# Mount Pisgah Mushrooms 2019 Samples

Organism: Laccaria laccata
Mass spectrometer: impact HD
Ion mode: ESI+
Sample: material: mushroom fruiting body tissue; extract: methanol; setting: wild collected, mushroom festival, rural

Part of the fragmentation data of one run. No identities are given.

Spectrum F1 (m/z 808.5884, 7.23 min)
productMz <- c(808.5895, 806.6752, 806.5180, 805.6773, 751.5239, 750.5164, 749.5174, 747.5021, 722.4813, 721.4796, 626.5203, 625.5158, 624.5075, 623.5047, 604.5351, 603.5320, 602.5215, 601.5135, 577.5107, 576.5125, 575.5075, 386.7580, 365.1004, 329.1433, 236.1321, 214.1288, 207.9798, 206.0003, 184.0542, 168.1154, 164.9712, 147.9612, 146.9590, 120.9413, 86.0657, 81.0392)
abundance <- c(80.3, 7.8, 7.0, 18.7, 5.0, 24.3, 49.4, 6.5, 7.5, 33.9, 21.8, 45.7, 14.6, 28.7, 9.3, 23.4, 7.4, 15.0, 13.3, 7.3, 5.9, 6.0, 7.9, 6.4, 5.9, 5.5, 7.0, 63.7, 100.0, 7.0, 6.2, 5.8, 56.7, 19.1, 7.7, 5.5)

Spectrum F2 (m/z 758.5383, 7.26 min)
productMz <- c(673.5381, 671.5239, 601.5139, 600.5125, 599.5033, 576.5057, 575.5018, 502.4076, 500.3925, 498.3812, 337.2606, 263.2242, 239.2206, 236.1349, 185.0585, 184.0538, 95.0567, 86.0311)
abundance <- c(3.0, 6.7, 6.5, 4.2, 22.4, 16.7, 34.9, 5.5, 5.9, 4.7, 3.4, 5.6, 3.2, 3.3, 6.4, 100.0, 3.1, 5.5)

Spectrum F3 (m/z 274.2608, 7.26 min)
productMz <- c(274.2622, 256.2503, 254.2336, 233.1170, 230.1252, 191.0665, 117.0438, 115.0277, 88.0462)
abundance <- c(100.0, 17.5, 6.4, 8.1, 4.5, 12.4, 5.3, 4.7, 10.4)

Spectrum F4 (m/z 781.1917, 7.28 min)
productMz <- c(781.1924, 779.6586, 778.6577, 699.5533, 696.4703, 695.4664, 601.5180, 599.5002, 598.4881, 597.4872, 576.5034, 575.5058, 371.0919, 357.0589, 356.0619, 355.0590, 207.9808, 206.0005, 185.0568, 184.0542, 146.9581, 124.9755, 120.9403)
abundance <- c(100.0, 6.2, 6.6, 4.4, 3.4, 5.4, 5.6, 4.7, 3.8, 12.3, 6.3, 10.8, 2.8, 4.7, 5.1, 4.0, 3.9, 26.6, 2.7, 89.6, 3.5, 3.1, 5.5)

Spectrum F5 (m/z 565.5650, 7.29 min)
productMz <- c(565.5646, 563.4230, 562.3898, 328.3257, 327.3258, 312.3006, 311.3043, 310.3002, 309.3177, 300.2974, 299.2935, 284.2755, 283.2692, 282.2665, 281.2831)
abundance <- c(8.5, 3.9, 3.8, 4.4, 22.7, 3.1, 19.2, 94.5, 21.4, 6.1, 22.6, 7.1, 15.7, 100.0, 25.1)

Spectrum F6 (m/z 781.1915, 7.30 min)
productMz <- c(781.1902, 779.6632, 778.6562, 723.4894, 699.5532, 696.4583, 695.4636, 601.5190, 599.5016, 598.4902, 597.4881, 576.5162, 575.5008, 357.0604, 356.0612, 355.0616, 207.9802, 206.0008, 184.0540, 146.9567, 120.9405)
abundance <- c(100.0, 4.6, 6.2, 3.7, 3.2, 3.0, 7.4, 6.8, 3.2, 2.9, 12.5, 3.2, 8.9, 3.7, 3.4, 4.3, 3.0, 24.9, 91.1, 3.2, 10.0)

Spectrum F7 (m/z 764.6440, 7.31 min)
productMz <- c(764.6437, 762.6257, 762.5647, 761.6079, 761.5513, 721.4776, 621.4855, 604.5392, 578.5211, 577.5157, 576.5042, 575.5009, 504.4104, 503.4109, 502.4060, 501.3921, 500.3920, 499.3784, 498.3775, 485.3994, 484.3980, 483.3867, 482.3881, 481.3718, 480.3671, 474.3766, 237.1379, 236.1344, 191.9831, 185.0593, 184.0535, 162.0895, 144.0810, 130.0619, 97.0736)
abundance <- c(100.0, 12.7, 3.8, 5.9, 2.7, 1.2, 1.7, 1.3, 2.5, 3.2, 3.0, 2.0, 1.6, 8.4, 34.8, 1.9, 8.8, 5.4, 11.6, 1.2, 5.5, 1.2, 2.9, 1.2, 3.4, 1.1, 1.4, 12.5, 4.8, 4.3, 25.3, 1.5, 1.6, 1.2, 1.2)

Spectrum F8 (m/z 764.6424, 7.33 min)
productMz <- c(764.6415, 762.6318, 761.5988, 675.5466, 623.5157, 604.5372, 603.5381, 587.5524, 578.5171, 577.5082, 576.5035, 575.4985, 504.4150, 503.4088, 502.4070, 501.3894, 500.3865, 499.3779, 498.3755, 485.4029, 484.3990, 482.3769, 481.3652, 480.3651, 437.1816, 365.0933, 363.1607, 237.1360, 236.1337, 191.9848, 186.0579, 185.0570, 184.0538, 163.9875, 144.0798, 83.0533)
abundance <- c(100.0, 10.6, 5.1, 1.2, 1.2, 1.7, 1.2, 1.7, 1.4, 2.6, 4.2, 2.6, 2.5, 10.5, 29.2, 3.5, 8.3, 3.5, 9.7, 1.4, 3.3, 1.3, 2.4, 3.2, 1.5, 1.1, 1.2, 3.1, 11.2, 3.4, 1.1, 4.0, 13.2, 1.3, 1.9, 1.2)

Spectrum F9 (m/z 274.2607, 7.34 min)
productMz <- c(274.2618, 257.2583, 256.2510, 254.2337, 230.2322, 230.1251, 217.0833, 205.0852, 117.0434, 106.0586, 105.0437, 95.0811, 88.0477)
abundance <- c(100.0, 5.6, 19.9, 14.7, 6.0, 5.5, 5.1, 4.8, 5.5, 12.5, 11.8, 5.4, 10.2)

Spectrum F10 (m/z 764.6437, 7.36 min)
productMz <- c(764.6404, 762.6307, 762.5580, 762.4909, 761.5944, 603.5388, 587.5485, 578.5215, 577.5173, 576.5044, 575.5109, 504.4133, 503.4121, 502.4087, 501.3892, 500.3899, 499.3810, 498.3747, 484.4022, 482.3749, 480.3665, 474.3739, 437.1921, 313.2629, 236.1341, 191.9834, 185.0558, 184.0537, 175.0148, 163.9869, 162.0969, 144.0804, 137.1118, 133.0634, 125.1061, 123.0164)
abundance <- c(100.0, 10.1, 1.2, 1.8, 4.1, 1.2, 2.0, 2.3, 1.2, 4.2, 1.0, 1.7, 13.6, 27.1, 1.6, 9.7, 4.3, 15.7, 2.6, 3.1, 3.5, 1.3, 1.6, 1.9, 9.0, 4.8, 1.5, 17.6, 1.2, 1.1, 1.2, 1.7, 1.1, 1.2, 1.3, 1.4)

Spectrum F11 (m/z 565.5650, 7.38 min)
productMz <- c(565.5615, 328.3293, 327.3272, 312.3074, 311.3024, 310.2997, 309.3156, 300.2961, 299.2938, 283.2703, 282.2666, 281.2804)
abundance <- c(4.7, 6.6, 19.4, 3.4, 19.6, 92.8, 15.1, 6.1, 22.4, 17.7, 100.0, 15.8)

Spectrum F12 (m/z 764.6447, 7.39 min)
productMz <- c(764.6425, 762.6302, 762.5137, 761.6167, 748.5688, 721.4763, 603.5408, 601.5250, 577.5164, 576.5096, 528.4318, 504.4108, 503.4088, 502.4063, 501.3866, 500.3902, 499.3791, 498.3765, 485.3969, 484.3974, 482.3705, 480.3607, 474.3626, 365.0946, 291.2208, 237.1372, 236.1323, 191.9876, 185.0570, 184.0547, 144.0794, 133.0625, 123.0157)
abundance <- c(100.0, 10.9, 1.4, 4.4, 1.4, 1.2, 1.6, 1.3, 1.9, 3.4, 1.4, 2.2, 10.4, 33.6, 3.2, 10.7, 4.1, 13.9, 1.6, 5.0, 2.7, 3.6, 1.5, 2.3, 2.1, 2.8, 11.3, 2.9, 2.0, 16.6, 2.4, 1.6, 1.6)

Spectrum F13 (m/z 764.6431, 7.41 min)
productMz <- c(764.6441, 762.6229, 762.4929, 761.6146, 761.5777, 577.5305, 576.5032, 575.5042, 504.4242, 504.3885, 503.4102, 502.4055, 501.4016, 500.3881, 499.3833, 498.3782, 485.3982, 484.3929, 482.3816, 481.3700, 480.3649, 475.3867, 474.3749, 437.1832, 365.0985, 255.0400, 237.1433, 236.1339, 193.0647, 191.9855, 186.0594, 185.0525, 184.0529, 144.0784, 133.0629)
abundance <- c(100.0, 12.9, 1.8, 5.9, 4.2, 3.7, 1.9, 3.3, 1.5, 1.3, 10.0, 37.2, 1.8, 8.4, 2.1, 11.9, 1.2, 5.2, 1.3, 2.5, 2.4, 1.4, 1.7, 1.2, 2.6, 1.6, 1.2, 15.4, 1.2, 5.5, 1.3, 1.8, 20.0, 1.7, 1.2)

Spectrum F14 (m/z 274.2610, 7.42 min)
productMz <- c(274.2605, 256.2482, 254.2288, 233.1178, 204.0754, 191.0699, 148.0639, 117.0431, 115.0125, 106.0583, 105.0425, 91.0245, 88.0463)
abundance <- c(100.0, 25.7, 5.8, 9.2, 4.2, 6.2, 8.0, 4.9, 4.2, 7.6, 4.3, 6.6, 10.1)

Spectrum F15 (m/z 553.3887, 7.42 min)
productMz <- c(553.3890, 551.6239, 551.5710, 551.3535, 551.0922, 550.6250, 315.1650, 314.1724, 313.1683, 312.1587, 311.2822, 295.1382, 283.2487, 269.1314, 263.1835, 184.9582)
abundance <- c(56.2, 14.0, 3.0, 47.4, 3.0, 22.6, 12.4, 24.6, 100.0, 3.8, 8.1, 5.1, 5.5, 5.1, 7.2, 4.4)

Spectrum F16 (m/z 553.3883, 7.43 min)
productMz <- c(553.3886, 551.6284, 551.3553, 551.2795, 551.2427, 550.6265, 405.2575, 393.2232, 315.1733, 314.1685, 313.1695, 311.2838, 309.1891, 309.1085, 298.3372, 283.2487, 277.1245, 264.1886, 263.1883)
abundance <- c(43.2, 11.4, 44.7, 7.6, 3.5, 42.0, 3.6, 3.8, 5.8, 14.1, 100.0, 4.0, 4.1, 4.8, 4.7, 7.0, 3.3, 4.2, 4.1)

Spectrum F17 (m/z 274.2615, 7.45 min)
productMz <- c(274.2598, 256.2487, 254.2307, 233.1238, 230.2330, 230.1225, 228.2110, 228.1057, 218.0927, 191.0661, 106.0588, 91.0250, 88.0468)
abundance <- c(100.0, 17.0, 7.9, 6.1, 5.5, 4.6, 4.4, 4.2, 5.1, 8.5, 15.7, 4.4, 4.0)

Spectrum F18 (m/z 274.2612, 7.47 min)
productMz <- c(274.2607, 257.2524, 256.2478, 254.2330, 203.0727, 191.0684, 178.0567, 106.0589, 105.0434, 88.0473)
abundance <- c(100.0, 5.1, 14.9, 5.3, 3.7, 7.0, 5.3, 4.7, 6.6, 11.0)

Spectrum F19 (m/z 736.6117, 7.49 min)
productMz <- c(736.6119, 734.6231, 734.5805, 734.4634, 733.5485, 733.4342, 637.4750, 600.5125, 597.4802, 576.5033, 575.5002, 502.3998, 500.3964, 499.3822, 498.3764, 480.3662, 476.3883, 475.3792, 474.3764, 472.3678, 461.2051, 457.3661, 456.3643, 438.1920, 437.1898, 365.0980, 360.2139, 313.2612, 237.1390, 236.1345, 184.9582, 184.0557, 176.0442, 162.0924, 159.0956, 120.9397)
abundance <- c(100.0, 2.1, 2.9, 1.9, 5.6, 5.5, 2.8, 2.2, 2.0, 3.7, 5.7, 1.6, 5.2, 6.4, 14.7, 3.3, 3.4, 12.3, 52.6, 1.7, 3.7, 5.1, 8.8, 2.0, 3.5, 4.0, 1.8, 1.9, 3.1, 22.2, 2.5, 3.9, 2.2, 2.0, 2.2, 2.0)

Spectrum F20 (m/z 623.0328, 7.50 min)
productMz <- c(623.0325, 621.4010, 621.3562, 559.0164, 558.0164, 541.0002, 540.0039, 496.0067, 478.9743, 477.9828, 476.9996, 475.9893, 457.9848, 455.9822, 415.9661, 413.9683, 394.9506, 393.9633, 391.9665, 373.9551, 353.9472, 351.9502, 349.9616, 333.9406, 331.9414, 311.3072, 310.2979, 299.2926, 290.9154, 289.9294, 282.2704, 269.9251, 123.0180, 109.0744)
abundance <- c(100.0, 4.1, 3.8, 4.0, 29.3, 12.7, 95.7, 4.1, 4.1, 38.7, 8.1, 27.9, 4.9, 20.1, 16.9, 11.9, 5.3, 17.9, 5.3, 5.5, 5.1, 9.0, 4.2, 4.2, 9.3, 4.2, 3.9, 5.9, 4.9, 10.2, 7.3, 4.1, 3.8, 4.2)

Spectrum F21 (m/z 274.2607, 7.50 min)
productMz <- c(274.2597, 256.2495, 233.1159, 117.0456, 106.0584, 105.0417, 103.0290, 91.0250, 88.0467)
abundance <- c(100.0, 19.4, 10.0, 5.0, 7.0, 12.6, 5.2, 6.1, 5.6)

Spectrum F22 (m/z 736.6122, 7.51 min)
productMz <- c(736.6113, 734.5887, 734.5427, 733.5367, 733.4442, 720.5802, 638.4969, 637.5123, 621.4902, 599.4928, 598.4855, 577.5076, 576.5018, 575.5018, 500.3900, 499.3792, 498.3827, 480.3622, 476.3895, 475.3770, 474.3755, 462.2090, 461.1977, 456.3607, 437.1839, 329.1574, 237.1364, 236.1330, 233.1769, 221.0984, 184.0534, 176.0424, 175.1313, 162.0936, 144.0807)
abundance <- c(100.0, 3.9, 5.2, 6.5, 4.5, 2.2, 2.5, 1.7, 2.2, 2.8, 2.8, 3.3, 3.9, 7.0, 2.2, 5.6, 12.2, 4.6, 2.8, 13.1, 45.0, 1.9, 3.2, 5.0, 1.6, 1.6, 2.4, 11.6, 1.9, 1.6, 4.0, 2.6, 1.5, 2.5, 3.4)

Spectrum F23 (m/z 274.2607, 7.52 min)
productMz <- c(274.2603, 256.2474, 254.2334, 230.1260, 218.0949, 205.0846, 148.0525, 117.0422, 106.0580, 105.0417, 91.0226, 88.0479)
abundance <- c(100.0, 19.8, 13.3, 6.8, 7.5, 6.9, 4.3, 6.2, 9.6, 9.5, 6.2, 10.4)

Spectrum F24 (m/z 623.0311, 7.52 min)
productMz <- c(623.0317, 621.4210, 558.0120, 540.9966, 540.0022, 477.9877, 477.9381, 475.9907, 457.9770, 456.9814, 455.9834, 415.9696, 413.9730, 395.9604, 393.9637, 365.0950, 353.9459, 353.1966, 351.9549, 331.9499, 327.3252, 299.2967, 289.9301, 282.2672, 245.9220, 133.9925)
abundance <- c(100.0, 6.0, 29.9, 5.4, 78.2, 31.8, 3.8, 19.0, 3.9, 3.9, 16.1, 12.4, 12.3, 4.5, 13.0, 5.5, 4.1, 4.3, 6.2, 9.9, 4.7, 4.5, 5.7, 6.8, 4.1, 3.7)

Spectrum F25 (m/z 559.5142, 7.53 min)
productMz <- c(559.5159, 557.4859, 557.4371, 556.5391, 499.2725, 311.2855, 284.2536, 283.2472, 195.0808, 177.0888, 134.9794)
abundance <- c(100.0, 9.2, 6.6, 2.3, 2.4, 3.7, 2.8, 6.4, 2.3, 2.4, 2.2)

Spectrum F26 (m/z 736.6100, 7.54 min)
productMz <- c(736.6109, 734.5513, 734.5028, 733.6234, 733.5400, 733.4575, 637.4761, 599.5128, 598.4825, 597.4839, 577.5055, 576.5042, 575.4987, 500.3853, 499.3787, 498.3754, 482.3909, 480.3653, 480.3209, 476.3804, 475.3759, 474.3738, 474.3216, 461.2064, 456.3616, 437.1899, 263.2134, 239.2274, 237.1361, 236.1330, 209.0616, 184.0538, 162.0914, 144.0794, 123.0151)
abundance <- c(100.0, 4.9, 2.3, 3.1, 3.9, 4.6, 6.1, 3.5, 2.0, 3.6, 3.5, 5.0, 11.0, 2.0, 3.0, 19.0, 1.8, 4.9, 1.8, 3.4, 17.0, 57.5, 2.7, 4.7, 4.0, 5.5, 2.3, 3.5, 3.0, 22.2, 1.8, 7.5, 2.6, 3.3, 2.0)

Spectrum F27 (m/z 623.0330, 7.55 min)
productMz <- c(623.0297, 621.4249, 620.4417, 619.4379, 558.0155, 541.0096, 540.0060, 539.0231, 477.9840, 475.9872, 457.9744, 455.9800, 415.9602, 413.9727, 393.9633, 373.9579, 331.9424, 310.9904, 309.9398, 291.9298, 289.9316, 287.9376, 282.2627, 184.9606)
abundance <- c(93.6, 10.0, 7.4, 5.4, 22.4, 12.4, 100.0, 4.5, 29.0, 18.1, 5.2, 16.6, 9.7, 14.4, 16.4, 4.8, 8.0, 4.8, 4.6, 9.1, 6.8, 7.3, 6.4, 5.4)

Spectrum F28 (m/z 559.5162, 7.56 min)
productMz <- c(559.5146, 557.4864, 557.4335, 557.3719, 556.5325, 499.2719, 365.0984, 311.2899, 284.2507, 283.2526, 255.1062, 223.0806, 184.9627, 176.0485, 162.0305, 123.0137)
abundance <- c(100.0, 13.4, 8.2, 2.8, 3.4, 3.1, 5.2, 5.1, 5.4, 6.7, 3.6, 3.1, 3.3, 3.6, 3.3, 5.0)

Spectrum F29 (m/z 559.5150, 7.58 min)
productMz <- c(559.5146, 557.4921, 557.4346, 557.3738, 557.3089, 557.2253, 499.2676, 365.1009, 312.2854, 311.2775, 283.2517, 176.0440, 162.0274)
abundance <- c(100.0, 14.3, 10.8, 2.8, 3.6, 3.3, 2.6, 5.5, 2.7, 2.8, 9.5, 4.3, 2.4)

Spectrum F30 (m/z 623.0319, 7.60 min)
productMz <- c(623.0325, 621.4033, 620.4086, 558.0171, 541.0037, 540.0026, 478.9764, 477.9851, 475.9881, 455.9837, 415.9652, 413.9726, 393.9599, 373.9574, 353.9438, 351.9485, 333.9398, 331.9434, 310.2973, 299.2937, 289.9316, 282.2671, 125.9664)
abundance <- c(100.0, 8.0, 8.9, 30.0, 9.0, 81.8, 5.4, 29.5, 15.8, 12.3, 11.3, 16.4, 11.9, 5.7, 4.0, 3.6, 3.7, 11.8, 6.3, 4.2, 6.6, 5.9, 6.7)
